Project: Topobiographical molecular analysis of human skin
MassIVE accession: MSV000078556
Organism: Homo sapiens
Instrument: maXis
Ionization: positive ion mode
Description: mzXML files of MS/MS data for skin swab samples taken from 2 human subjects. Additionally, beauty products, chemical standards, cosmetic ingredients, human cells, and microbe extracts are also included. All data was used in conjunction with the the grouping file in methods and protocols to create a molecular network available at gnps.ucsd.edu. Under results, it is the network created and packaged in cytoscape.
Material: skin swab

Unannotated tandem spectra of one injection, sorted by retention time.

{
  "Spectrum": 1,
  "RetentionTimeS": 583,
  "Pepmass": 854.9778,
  "msms": [[725.0352, 11], [727.5071, 100], [728.0096, 79], [728.5071, 63], [729.0140, 22], [769.9955, 37], [770.5007, 42], [771.4948, 14], [853.1561, 13], [854.9708, 28]]
}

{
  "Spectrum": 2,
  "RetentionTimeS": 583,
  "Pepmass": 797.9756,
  "msms": [[117.0890, 7], [175.1297, 7], [721.4749, 8], [725.5369, 9], [727.5085, 100], [728.0085, 69], [728.5096, 28], [729.0138, 7], [795.4799, 8], [797.9846, 17]]
}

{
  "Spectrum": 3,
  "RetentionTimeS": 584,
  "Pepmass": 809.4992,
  "msms": [[173.1538, 4], [725.0305, 25], [725.5340, 26], [726.0328, 11], [726.5366, 7], [727.5078, 100], [728.0099, 85], [728.5120, 50], [729.0144, 22], [729.5160, 4]]
}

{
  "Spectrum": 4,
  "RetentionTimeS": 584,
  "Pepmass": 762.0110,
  "msms": [[677.9275, 5], [726.6512, 5], [727.5063, 100], [728.0092, 81], [728.5097, 55], [729.0151, 16], [735.4873, 6], [736.4974, 5], [742.0008, 8], [762.0038, 34]]
}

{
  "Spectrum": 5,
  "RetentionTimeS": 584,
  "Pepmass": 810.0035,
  "msms": [[272.2049, 3], [725.0326, 13], [725.5313, 15], [726.0343, 6], [726.5275, 6], [727.5104, 100], [728.0099, 83], [728.5133, 34], [729.0134, 9], [729.5128, 6]]
}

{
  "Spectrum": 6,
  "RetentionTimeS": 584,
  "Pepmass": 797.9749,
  "msms": [[157.1196, 5], [725.0220, 13], [727.5074, 100], [728.0089, 61], [728.5131, 23], [729.0075, 13], [795.4968, 7], [795.9911, 7], [796.4520, 5], [797.9694, 19]]
}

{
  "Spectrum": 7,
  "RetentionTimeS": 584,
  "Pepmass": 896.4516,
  "msms": [[727.5101, 100], [728.0076, 97], [728.5172, 25], [729.0146, 16], [735.5535, 10], [735.9916, 11], [811.4678, 20], [812.4643, 13], [812.9764, 11], [813.5040, 12]]
}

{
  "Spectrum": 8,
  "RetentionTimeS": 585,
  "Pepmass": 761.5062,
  "msms": [[115.1134, 5], [727.5078, 86], [728.0090, 100], [728.5112, 47], [729.0153, 15], [729.5088, 4], [757.4883, 6], [758.4839, 6], [759.5604, 7], [761.5057, 21]]
}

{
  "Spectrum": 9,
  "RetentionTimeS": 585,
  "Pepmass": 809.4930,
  "msms": [[725.0278, 26], [725.5301, 15], [726.0291, 5], [726.5326, 4], [727.5068, 100], [728.0092, 73], [728.5075, 43], [729.0115, 9], [729.5080, 6], [807.0520, 4]]
}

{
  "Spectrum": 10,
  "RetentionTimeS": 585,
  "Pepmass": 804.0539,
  "msms": [[173.1526, 17], [722.5513, 28], [723.0480, 35], [725.0301, 63], [725.5344, 44], [726.0280, 34], [727.5060, 100], [728.0082, 80], [728.5109, 16], [802.0980, 15]]
}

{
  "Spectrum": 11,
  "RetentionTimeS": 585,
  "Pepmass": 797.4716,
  "msms": [[115.0707, 8], [173.1521, 6], [360.2533, 6], [727.5103, 100], [728.0103, 92], [728.5110, 34], [729.0142, 15], [729.5049, 6], [795.5021, 12], [797.4636, 16]]
}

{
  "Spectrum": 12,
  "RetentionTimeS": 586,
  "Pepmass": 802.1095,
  "msms": [[173.1539, 19], [722.5460, 36], [723.0576, 51], [725.0276, 63], [725.5331, 44], [727.5053, 100], [728.0074, 72], [728.5054, 30], [798.9645, 19], [802.1059, 50]]
}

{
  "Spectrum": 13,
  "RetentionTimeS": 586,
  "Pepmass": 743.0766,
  "msms": [[371.2442, 4], [714.0372, 5], [714.5397, 4], [717.4894, 4], [739.0460, 40], [739.5459, 100], [740.0487, 76], [740.5494, 41], [741.0619, 8], [741.5587, 4]]
}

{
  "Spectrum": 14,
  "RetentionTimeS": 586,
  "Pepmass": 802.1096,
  "msms": [[722.5540, 37], [723.0530, 59], [725.0321, 59], [725.5295, 46], [727.5088, 100], [728.0079, 63], [728.5062, 47], [729.0221, 32], [735.4965, 21], [799.4802, 23]]
}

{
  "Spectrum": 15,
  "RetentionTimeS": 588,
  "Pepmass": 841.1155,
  "msms": [[173.1540, 18], [231.1977, 26], [727.5069, 57], [728.0096, 62], [728.5085, 37], [735.4962, 17], [770.4980, 19], [838.6387, 100], [839.1366, 49], [841.1140, 69]]
}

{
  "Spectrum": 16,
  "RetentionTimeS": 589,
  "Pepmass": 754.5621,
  "msms": [[117.0920, 12], [173.1545, 15], [231.1960, 10], [727.5164, 12], [727.9929, 21], [743.0596, 13], [751.5719, 66], [752.0715, 100], [752.5774, 52], [754.5540, 49]]
}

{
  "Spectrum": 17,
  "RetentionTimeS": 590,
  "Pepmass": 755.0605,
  "msms": [[173.1530, 100], [214.1515, 40], [231.1942, 41], [233.1746, 33], [269.7180, 61], [327.7642, 33], [751.5673, 73], [752.0795, 95], [752.5764, 67], [755.0552, 80]]
}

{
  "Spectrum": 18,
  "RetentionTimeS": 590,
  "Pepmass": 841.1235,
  "msms": [[117.0897, 11], [173.1505, 24], [175.1306, 27], [231.1888, 13], [727.5142, 32], [728.5071, 30], [735.4712, 10], [838.6337, 100], [839.1332, 78], [841.1116, 55]]
}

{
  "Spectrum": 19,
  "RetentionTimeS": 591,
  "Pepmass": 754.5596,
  "msms": [[115.1099, 6], [117.0910, 7], [173.1523, 18], [743.0519, 6], [743.5571, 5], [751.0663, 4], [751.5742, 100], [752.0748, 90], [752.5739, 45], [754.5497, 67]]
}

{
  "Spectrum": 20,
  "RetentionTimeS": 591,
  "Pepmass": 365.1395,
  "msms": [[111.0792, 7], [133.0833, 6], [158.9645, 6], [184.8880, 5], [226.9533, 12], [363.1720, 6], [365.1340, 100]]
}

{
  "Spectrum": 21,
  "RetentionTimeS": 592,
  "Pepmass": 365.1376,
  "msms": [[158.9621, 15], [184.8849, 5], [226.9486, 6], [243.0970, 5], [252.8794, 8], [301.1342, 6], [320.8607, 6], [365.1332, 100]]
}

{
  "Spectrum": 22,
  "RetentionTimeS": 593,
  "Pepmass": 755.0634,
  "msms": [[117.0902, 8], [173.1521, 15], [231.1935, 8], [233.1730, 9], [743.5618, 9], [751.5720, 93], [752.0736, 100], [752.5754, 81], [753.0792, 41], [755.0533, 45]]
}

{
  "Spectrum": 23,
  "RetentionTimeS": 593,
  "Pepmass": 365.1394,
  "msms": [[161.9305, 92], [202.8985, 88], [226.9528, 100], [243.1051, 92], [252.8631, 76]]
}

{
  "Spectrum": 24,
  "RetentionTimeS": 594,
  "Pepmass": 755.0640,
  "msms": [[115.1116, 14], [117.0892, 10], [173.1518, 18], [175.1302, 8], [724.4888, 8], [751.5716, 49], [752.0754, 100], [752.5747, 61], [753.0737, 34], [755.0532, 48]]
}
